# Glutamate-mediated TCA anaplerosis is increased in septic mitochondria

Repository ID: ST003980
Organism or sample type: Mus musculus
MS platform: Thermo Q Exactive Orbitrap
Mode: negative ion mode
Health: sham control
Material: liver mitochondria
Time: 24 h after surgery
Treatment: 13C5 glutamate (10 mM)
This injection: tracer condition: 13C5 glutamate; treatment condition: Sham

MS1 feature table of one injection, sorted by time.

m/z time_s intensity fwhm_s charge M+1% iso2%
147.046 336 2.7e5 5 - - -
208.085 339 1.6e6 9 1 2 2
114.056 339 5.6e5 4 - - -
203.068 339 1.3e6 9 1 8 -
94.030 340 6.5e5 4 - - -
150.060 342 4.1e6 49 - - -
173.045 342 2.6e6 101 - - -
132.049 342 7.8e5 5 - - -
101.025 342 7.0e5 7 - - -
189.052 344 4.4e5 7 1 7 -
244.131 345 1.5e6 14 - - -
231.136 345 1.2e6 3 - - -
75.009 345 9.9e5 108 - - -
101.025 345 7.2e5 6 - - -
114.056 345 6.3e5 7 - - -
105.038 345 5.9e5 14 - - -
94.030 346 6.8e5 8 - - -
148.041 347 7.1e5 18 - - -
217.084 347 4.2e5 5 - - -
132.031 347 2.5e5 34 - - -
156.013 347 5.9e5 112 - - -
231.136 349 1.6e6 8 1 10 -
187.109 349 2.8e5 11 - - -
140.108 350 1.5e6 99 - - -
215.141 350 1.3e6 15 - - -
87.045 350 1.1e6 100 - - -
153.067 350 9.5e5 7 - - -
132.049 350 8.2e5 5 - - -
114.056 350 6.6e5 7 - - -
119.035 350 2.2e5 11 - - -
156.103 351 1.3e6 18 - - -
94.030 353 6.7e5 27 - - -
217.084 353 3.9e6 9 1 9 1
203.068 353 3.6e6 7 1 8 1
87.045 353 1.2e6 5 - - -
132.049 353 8.9e5 4 - - -
89.025 353 6.2e5 126 - - -
154.088 353 2.7e5 126 - - -
222.100 354 1.3e6 9 - - -
159.078 354 2.6e5 7 - - -
